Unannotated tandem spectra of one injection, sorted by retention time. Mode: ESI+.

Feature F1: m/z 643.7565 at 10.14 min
123.039 10
123.078 2
137.054 7
179.065 2
181.079 5
183.061 4
193.082 4
195.058 2
195.096 5
197.075 6
207.094 3
209.075 6
211.088 4
221.107 2
237.101 3
239.122 2
251.122 2
253.100 4
255.115 4
267.115 3
269.130 3
295.146 3
311.136 4
313.154 4
323.141 3
329.151 7
339.171 2
341.149 4
385.176 2
433.267 3
447.283 3
505.325 3
549.350 3
563.361 3
641.529 4
643.754 100

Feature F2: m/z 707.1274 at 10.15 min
89.058 1
115.072 1
117.090 4
123.039 4
133.083 3
137.055 2
175.129 2
177.085 2
181.080 3
193.078 2
197.074 3
211.090 2
221.114 1
237.102 2
239.122 2
255.115 3
271.108 2
295.149 1
325.154 1
329.150 4
345.143 2
373.229 1
385.175 1
387.190 2
389.243 2
391.225 1
399.188 2
403.188 2
447.285 2
468.288 2
563.361 2
679.442 2
704.430 1
705.338 2
705.494 2
707.125 100

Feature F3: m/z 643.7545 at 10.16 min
117.090 3
123.040 10
137.054 6
177.086 2
179.064 3
181.081 5
193.081 4
195.095 5
197.075 6
207.095 3
209.075 7
211.089 4
221.111 4
223.089 2
237.106 2
251.083 2
251.120 3
253.097 3
253.136 2
255.115 6
267.115 4
271.111 2
311.141 3
323.143 2
325.154 2
329.150 10
339.136 2
341.152 3
353.185 2
389.240 3
433.269 3
438.277 2
460.292 3
641.312 2
641.497 3
643.753 100

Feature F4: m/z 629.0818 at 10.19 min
117.090 3
121.060 2
123.040 4
137.055 5
179.063 2
181.080 3
193.080 2
195.096 3
197.075 5
209.076 3
221.112 2
223.091 3
235.129 3
237.106 3
253.101 2
255.115 5
267.114 3
295.145 3
311.140 3
313.157 2
325.157 3
329.151 8
380.240 2
389.240 2
409.265 2
447.285 3
467.299 3
505.328 4
525.342 3
563.362 2
571.492 3
621.411 4
627.314 3
627.392 2
627.519 10
629.081 100

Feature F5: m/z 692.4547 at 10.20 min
99.078 2
117.088 3
123.040 3
123.078 1
137.054 2
181.079 2
195.096 2
197.074 3
209.073 2
223.091 2
237.108 2
255.117 4
269.130 1
293.171 1
311.144 1
329.152 5
351.213 1
380.236 1
385.179 3
387.188 2
389.247 3
405.234 2
438.281 2
447.281 2
475.293 2
477.294 2
505.322 2
563.365 2
621.407 2
637.409 1
679.452 1
689.485 1
689.538 1
692.453 100

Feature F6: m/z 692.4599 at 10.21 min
117.090 3
123.041 4
137.055 2
181.082 2
193.081 2
195.100 2
197.076 2
209.076 2
211.092 1
237.109 1
253.099 1
255.118 3
313.159 1
329.157 2
345.149 1
369.187 1
371.234 1
385.180 2
387.195 2
388.237 2
389.246 2
395.248 1
409.257 1
417.261 2
429.278 1
438.283 1
447.288 2
475.299 2
496.319 1
505.325 2
563.369 2
621.406 2
679.453 2
689.462 1
689.557 2
692.459 100

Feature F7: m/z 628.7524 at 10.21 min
117.089 3
123.040 7
137.056 5
177.089 2
179.065 2
181.082 3
183.061 2
193.081 3
195.098 3
197.077 4
209.075 5
211.091 2
221.111 2
235.128 3
237.109 3
253.101 2
255.118 4
265.102 2
267.119 2
271.114 3
295.152 3
311.144 3
313.157 3
323.144 2
325.158 3
329.153 8
341.154 2
369.185 2
389.247 4
409.262 2
447.286 4
505.325 3
563.372 3
569.485 2
621.413 3
628.751 100

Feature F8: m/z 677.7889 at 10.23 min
117.091 4
123.042 6
137.058 4
175.133 3
179.103 2
181.083 4
193.082 2
195.099 2
197.078 4
209.077 4
211.092 2
223.093 2
255.120 3
271.114 2
285.132 2
293.134 2
313.161 3
329.156 5
341.152 2
343.174 2
345.153 2
380.245 2
389.247 3
409.261 2
424.270 3
447.284 3
453.291 2
477.300 2
482.309 2
505.333 3
674.934 3
675.186 4
675.439 4
675.686 2
675.940 2
677.786 100

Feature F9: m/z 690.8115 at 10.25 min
99.080 26
123.041 100
123.079 21
133.086 25
137.056 44
153.051 29
181.084 49
183.064 27
193.082 27
195.099 29
197.077 48
209.077 38
237.110 24
251.124 40
255.119 44
271.116 21
295.152 30
311.144 21
313.163 22
329.157 66
345.151 25
383.167 24
385.182 45
387.198 45
388.240 24
389.252 23
405.244 27
409.260 27
417.258 25
438.281 21
505.331 32
563.367 21
687.345 22
687.449 34
687.567 26
688.550 23

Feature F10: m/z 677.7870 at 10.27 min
113.061 1
117.091 2
123.042 4
125.021 1
137.059 3
181.082 2
183.062 2
193.082 2
195.098 2
197.077 3
207.099 1
209.081 1
211.093 2
223.094 1
237.109 2
255.120 3
271.114 2
313.162 2
329.156 2
341.156 2
369.186 2
380.243 1
387.195 2
395.250 2
403.187 1
424.272 1
424.776 1
438.284 2
447.292 2
453.290 2
467.305 2
477.296 2
505.332 2
675.188 2
675.429 2
677.786 100

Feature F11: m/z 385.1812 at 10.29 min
93.069 10
121.063 27
121.100 11
123.041 67
123.080 14
125.019 21
137.057 36
137.098 9
138.063 15
139.072 11
164.078 14
165.052 15
177.086 8
179.067 22
179.105 17
181.084 41
183.062 71
193.082 17
195.100 23
197.078 33
207.097 12
207.141 8
209.078 20
211.094 11
221.114 12
223.089 16
235.128 10
237.108 24
251.122 11
253.102 13
253.142 14
255.120 100
256.124 13
267.123 8
383.198 17
385.183 8

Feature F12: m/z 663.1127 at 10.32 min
109.102 2
117.092 2
123.042 8
137.057 3
181.083 4
193.083 2
197.079 4
209.077 4
211.093 2
237.108 3
251.123 2
255.122 3
267.120 2
271.114 2
283.113 2
295.148 2
297.133 2
313.162 2
323.144 2
325.161 2
329.157 3
341.155 2
345.152 3
402.258 2
403.193 2
431.276 2
433.269 2
447.292 3
460.298 2
491.317 2
505.331 3
607.395 2
621.416 2
661.349 2
661.420 2
663.111 100

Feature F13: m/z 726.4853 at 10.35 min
99.080 2
115.074 2
117.090 2
123.041 3
133.085 3
137.057 3
157.121 2
175.131 2
177.113 1
181.082 3
183.061 1
193.083 1
195.098 1
197.078 2
209.077 2
235.129 1
237.109 1
251.122 2
255.119 3
267.116 1
329.155 2
385.182 2
387.196 1
410.254 2
447.292 2
449.273 1
468.295 2
489.314 1
526.338 2
621.408 2
679.451 2
685.432 2
722.964 1
723.370 1
723.479 1
726.484 100

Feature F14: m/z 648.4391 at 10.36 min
117.091 3
123.042 6
137.057 2
153.052 2
179.104 1
181.082 4
193.082 2
195.100 2
197.078 4
209.080 2
211.094 2
237.111 2
255.118 4
269.135 2
309.165 1
329.157 6
341.156 2
345.149 2
351.223 1
380.248 2
389.250 4
409.264 3
409.765 2
429.282 2
438.286 2
447.290 3
467.305 2
505.334 4
525.348 2
563.369 2
585.517 2
621.414 3
645.421 2
645.478 1
645.536 3
648.437 100

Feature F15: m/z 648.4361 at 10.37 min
99.078 2
117.091 3
123.041 5
137.057 3
175.133 2
181.084 4
183.063 1
193.082 1
195.099 2
197.077 3
209.076 2
211.091 1
223.094 1
237.109 2
255.118 3
271.111 1
329.157 5
341.153 2
345.147 1
380.246 2
389.253 4
409.264 3
438.283 2
438.784 2
447.291 4
448.295 2
467.305 3
496.327 2
496.835 1
505.330 4
525.349 1
563.374 3
585.526 1
621.415 4
645.516 2
648.436 100

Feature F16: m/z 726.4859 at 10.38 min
117.091 3
123.040 3
133.086 2
137.056 2
157.120 2
177.112 1
179.066 2
181.082 3
193.084 1
195.097 2
197.077 2
209.077 1
211.093 1
237.110 2
253.106 2
255.116 2
329.157 2
381.184 1
389.247 2
403.191 2
410.253 1
425.215 1
439.277 2
447.290 2
467.303 1
468.295 2
497.327 1
497.820 1
505.337 1
679.460 2
685.431 2
686.435 1
726.485 100

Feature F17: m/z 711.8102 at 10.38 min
99.081 2
115.077 1
117.091 2
123.042 4
133.087 1
137.057 3
175.131 1
181.083 3
183.064 1
193.084 2
195.097 2
197.078 2
209.077 3
211.093 2
221.116 1
223.096 1
237.110 2
253.140 2
255.120 2
295.151 1
323.148 1
329.156 3
389.246 1
397.181 1
403.193 1
405.243 1
409.259 1
438.283 1
445.275 1
446.286 1
447.289 2
475.300 1
505.329 1
563.372 1
679.453 2
711.809 100

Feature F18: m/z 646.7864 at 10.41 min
117.091 49
123.042 87
137.056 50
181.084 69
183.063 30
193.081 28
195.098 51
197.077 55
209.077 38
237.109 27
255.119 51
295.150 33
311.147 27
313.195 34
325.160 29
329.156 100
341.155 35
371.242 30
380.245 35
385.184 29
389.249 49
409.261 45
409.767 44
438.287 46
447.294 57
467.308 49
467.809 28
496.328 49
496.828 26
505.328 40
563.377 37
585.513 30
621.412 52
643.522 39
644.556 31

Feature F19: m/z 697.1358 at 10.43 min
117.091 2
121.062 1
123.041 4
137.056 3
179.066 2
181.083 4
193.084 2
195.098 2
197.078 4
209.078 2
211.092 2
237.109 3
239.087 1
255.120 2
267.119 2
271.111 1
295.148 2
313.165 1
323.147 2
329.154 2
337.161 2
341.155 1
381.188 1
389.252 2
419.256 2
424.264 2
438.286 2
447.293 1
477.304 2
482.309 2
505.326 2
563.369 1
651.423 1
679.459 2
695.344 3
697.133 100

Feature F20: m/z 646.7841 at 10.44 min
123.041 67
137.056 52
153.050 22
175.135 21
179.070 25
181.083 49
183.061 35
193.084 23
195.101 21
197.077 69
209.076 36
235.133 25
237.109 27
253.142 24
255.118 60
267.124 21
271.115 25
295.150 22
309.168 21
311.147 26
313.160 22
329.156 100
341.155 33
369.187 26
380.242 20
387.199 25
389.247 41
409.265 25
438.279 23
447.289 37
467.306 22
505.335 46
563.372 35
621.417 43
643.523 45

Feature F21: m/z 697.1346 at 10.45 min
117.091 2
123.042 4
137.058 3
179.065 1
181.082 2
183.061 2
193.084 2
195.098 2
197.078 3
209.079 2
211.093 2
223.094 2
235.131 2
237.108 2
251.125 1
255.121 2
269.135 1
271.113 1
295.147 2
311.144 2
329.156 2
337.159 1
341.156 2
351.223 1
380.243 1
381.184 1
395.245 1
409.263 1
424.267 1
438.286 2
453.291 2
505.332 2
511.329 1
621.417 1
679.454 2
697.134 100

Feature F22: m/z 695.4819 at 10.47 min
115.075 42
117.091 45
123.041 100
137.058 53
175.133 39
181.082 85
193.083 69
195.100 61
197.077 88
209.078 85
211.094 59
233.173 47
235.127 41
237.108 62
255.120 49
271.116 48
283.113 35
295.152 44
311.144 40
313.161 39
329.159 53
387.200 51
389.248 47
403.193 46
419.265 46
424.270 63
431.278 39
433.278 35
438.285 36
453.794 40
505.332 52
593.382 42
621.420 35
679.455 35
692.203 35
693.343 35

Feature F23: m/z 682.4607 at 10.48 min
117.090 2
123.042 6
137.057 5
163.073 2
175.132 3
181.082 6
193.083 4
195.099 3
197.078 5
207.096 2
209.077 3
211.092 4
223.093 3
237.108 4
251.125 2
253.104 2
255.121 3
295.150 2
313.164 2
323.148 2
325.159 2
329.157 3
341.157 2
369.185 2
381.184 2
389.244 2
409.262 4
438.284 3
447.296 2
460.304 3
505.334 3
678.938 3
679.445 3
680.456 3
680.959 4
682.460 100

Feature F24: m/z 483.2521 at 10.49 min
121.060 19
123.041 100
137.057 31
139.073 11
163.072 12
164.080 13
165.052 16
177.087 24
179.066 24
179.104 18
181.083 42
183.062 24
193.084 17
195.098 35
197.079 22
207.098 20
209.077 39
221.114 25
223.094 34
235.130 26
237.109 38
251.125 16
253.104 16
255.117 18
267.120 16
283.114 11
293.135 16
295.150 28
307.151 11
309.165 11
335.181 13
351.178 17
353.193 15
481.234 20
481.274 16
483.254 38

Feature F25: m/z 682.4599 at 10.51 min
117.092 2
123.041 7
137.056 4
175.134 2
177.089 2
183.060 2
193.082 2
195.098 3
197.078 4
209.076 3
211.094 2
221.114 2
235.130 2
237.109 2
251.125 2
255.118 3
267.121 2
271.113 2
295.150 2
309.170 2
313.159 2
323.146 2
329.155 3
389.250 2
409.260 3
433.276 2
438.290 2
447.292 3
460.300 2
489.320 2
525.346 2
621.413 2
679.448 4
680.457 2
682.458 100

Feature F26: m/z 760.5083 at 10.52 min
89.060 2
117.091 2
123.041 4
133.087 1
137.058 2
157.121 1
177.112 2
181.084 2
186.123 1
193.081 1
195.099 1
197.077 3
209.077 1
213.110 1
223.093 1
237.109 2
255.119 2
329.156 1
387.194 1
397.178 1
403.248 2
443.225 1
447.292 2
459.217 1
490.311 2
505.331 1
519.326 1
548.349 1
563.367 1
577.365 1
679.456 1
725.458 1
737.500 1
757.376 1
757.616 1
760.508 100

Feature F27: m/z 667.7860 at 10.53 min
117.091 2
123.041 6
137.057 4
175.133 2
179.069 2
181.082 3
186.123 2
195.100 2
197.079 3
209.079 3
211.094 2
223.095 2
235.130 2
237.108 3
251.125 2
253.105 2
253.138 2
255.118 2
267.118 2
329.154 5
351.221 2
369.184 2
380.244 2
385.180 2
389.247 4
409.265 3
409.766 3
438.288 2
438.783 2
447.288 3
467.307 2
505.334 2
563.372 4
621.414 2
665.339 2
667.784 100

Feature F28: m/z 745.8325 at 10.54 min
99.081 1
117.092 2
123.041 4
133.085 2
137.057 3
157.122 2
175.131 2
177.112 1
179.068 2
181.084 2
186.122 1
195.096 1
197.078 2
209.077 2
223.094 1
235.129 1
237.108 2
251.124 1
253.103 1
255.119 3
269.135 1
329.157 2
351.215 1
369.187 1
381.185 1
385.179 3
387.196 2
399.194 1
403.191 2
441.203 2
447.295 1
496.327 1
505.329 1
681.425 1
743.605 3
745.833 100

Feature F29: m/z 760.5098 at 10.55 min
89.060 1
123.042 5
133.085 2
137.058 2
151.084 2
177.112 2
181.083 2
195.099 3
197.078 2
209.078 2
211.092 2
213.106 1
237.107 2
255.119 2
267.118 2
269.135 1
295.153 1
311.142 1
329.158 2
369.185 1
374.226 1
385.188 2
387.199 2
399.191 1
403.190 1
403.244 1
409.263 1
415.194 1
439.226 1
461.287 2
548.350 2
621.416 1
737.504 1
757.377 2
757.616 1
760.508 100

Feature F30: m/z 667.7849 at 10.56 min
117.090 1
123.042 3
137.057 2
175.133 1
181.084 2
186.123 1
193.082 1
195.099 2
197.078 2
209.078 2
211.092 2
221.115 1
235.129 2
237.108 2
255.118 2
295.150 2
313.196 1
329.154 2
331.209 2
341.152 1
351.220 2
371.241 1
380.242 2
389.249 4
409.265 3
438.285 3
438.787 2
447.291 4
467.309 2
496.325 1
496.828 1
505.335 3
525.350 2
563.374 3
621.416 3
667.784 100

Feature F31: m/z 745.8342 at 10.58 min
89.060 1
117.092 1
123.042 3
133.087 2
137.056 2
147.101 1
157.120 1
177.111 1
179.068 1
181.084 2
193.083 1
195.098 2
197.079 2
211.094 2
223.091 1
237.111 1
255.122 2
267.121 1
313.159 1
329.154 2
385.183 1
387.191 1
389.248 1
391.228 1
403.193 1
409.262 2
415.196 1
438.288 1
439.281 1
467.311 1
468.297 1
681.430 1
737.506 1
743.386 1
743.605 1
745.833 100

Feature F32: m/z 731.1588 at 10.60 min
117.092 1
123.042 3
133.086 1
137.058 2
175.134 1
181.083 2
195.101 2
197.077 3
209.078 1
223.092 1
237.107 1
255.120 1
313.165 2
329.157 2
341.157 1
369.188 2
387.196 1
409.271 1
425.214 1
438.289 1
446.285 1
447.289 2
467.301 1
475.305 2
504.327 1
505.330 1
533.341 2
679.452 1
727.620 2
728.483 1
728.618 2
728.737 2
728.988 2
729.379 1
729.591 2
731.158 100

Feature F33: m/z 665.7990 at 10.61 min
117.090 49
123.041 78
137.057 54
157.102 40
175.133 41
181.083 47
186.124 37
193.084 37
195.101 39
197.079 60
209.077 42
237.109 38
253.107 37
255.123 33
295.152 28
313.160 32
313.199 29
329.158 65
341.157 42
345.151 28
380.245 53
389.247 88
409.265 100
409.769 42
438.285 81
438.786 33
447.292 68
467.311 45
496.327 40
496.829 30
505.332 67
525.352 34
563.372 56
621.414 89

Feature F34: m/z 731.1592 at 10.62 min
117.092 1
123.042 5
133.086 1
137.057 2
175.131 2
181.081 2
186.124 1
193.083 1
195.099 1
197.078 2
209.078 2
237.109 1
253.105 1
255.118 2
311.146 1
329.155 3
387.198 1
388.244 1
389.249 2
403.200 1
438.289 1
446.282 1
467.306 1
475.302 1
496.323 1
505.332 1
533.343 1
563.377 1
621.415 1
727.611 2
728.621 1
728.738 1
728.989 2
729.352 1
729.620 2
731.158 100

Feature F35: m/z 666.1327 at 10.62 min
117.089 41
123.041 100
137.057 44
181.084 39
186.122 33
193.085 48
195.101 31
197.078 61
211.093 27
237.111 34
251.124 28
255.118 34
267.118 31
311.145 27
323.148 27
329.158 61
345.151 27
371.242 26
380.245 45
380.742 27
389.249 67
409.267 49
438.285 69
438.789 40
447.292 62
467.306 56
496.327 41
496.826 34
505.331 62
525.348 37
525.859 28
554.369 36
563.374 47
621.418 59
663.348 27

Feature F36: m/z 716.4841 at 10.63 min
117.092 2
123.041 4
137.056 3
181.082 4
193.085 2
195.100 3
197.077 4
209.077 3
211.093 2
221.113 1
223.095 2
237.110 3
253.106 2
255.120 3
267.121 2
295.152 2
313.160 2
329.158 3
345.150 2
357.150 2
369.184 2
387.199 1
389.249 2
395.752 1
399.201 2
403.188 2
415.191 2
424.271 3
438.282 2
453.292 2
467.307 2
482.313 2
713.606 3
714.607 2
714.962 2
716.482 100

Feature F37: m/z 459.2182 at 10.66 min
95.047 11
97.065 15
121.062 13
123.042 100
123.080 18
137.057 41
138.065 17
165.053 17
179.068 21
181.084 43
183.063 38
193.083 21
195.099 16
197.078 35
209.078 21
221.114 13
223.094 15
237.108 21
237.149 11
239.128 10
253.105 18
253.140 19
255.120 62
256.126 12
267.119 19
269.135 35
295.150 13
311.144 10
313.159 14
327.139 12
329.155 14
369.185 14
457.236 26
457.312 16
457.349 16
459.215 13

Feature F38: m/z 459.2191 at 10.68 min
121.061 42
121.101 17
123.042 100
137.057 49
138.064 13
163.072 15
165.051 21
177.088 23
179.068 20
179.106 17
181.083 55
182.087 14
183.061 32
193.084 30
195.099 14
197.079 72
209.079 20
211.093 14
221.114 14
223.094 19
237.110 30
239.088 21
239.124 14
251.125 23
253.142 20
255.119 72
267.120 17
269.133 28
271.116 17
293.134 13
295.148 14
313.160 14
329.155 32
457.236 13
457.337 23
459.217 27

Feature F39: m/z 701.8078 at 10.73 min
117.091 2
123.041 5
137.056 2
175.133 2
181.083 4
183.062 2
193.085 3
195.100 2
197.078 3
209.079 2
211.095 1
223.094 2
237.107 3
255.119 2
267.118 2
295.150 2
311.145 2
325.157 2
329.156 4
341.156 2
373.236 2
385.183 2
387.197 1
389.250 2
397.184 2
402.260 2
409.265 1
431.280 2
438.283 1
447.290 2
460.298 2
496.325 2
679.464 2
698.647 2
699.617 3
701.807 100

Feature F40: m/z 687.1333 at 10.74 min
117.091 2
123.042 5
124.047 2
137.057 3
175.132 2
181.083 3
186.123 2
193.082 3
195.099 2
197.079 3
211.093 2
221.115 2
237.109 2
251.124 2
253.139 2
255.119 3
267.121 2
313.161 2
329.157 6
369.188 2
380.246 2
381.185 2
389.249 2
409.266 4
438.284 2
447.288 3
467.307 3
496.327 2
496.828 2
505.331 3
525.350 2
563.372 2
679.457 3
685.427 4
685.576 4
687.131 100

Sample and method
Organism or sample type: Mus musculus
MS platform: maXis
Preparation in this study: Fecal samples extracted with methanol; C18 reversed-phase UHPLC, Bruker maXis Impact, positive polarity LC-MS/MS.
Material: feces
Method: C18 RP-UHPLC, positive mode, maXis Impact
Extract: methanol
Title: SEED Mouse Fecal
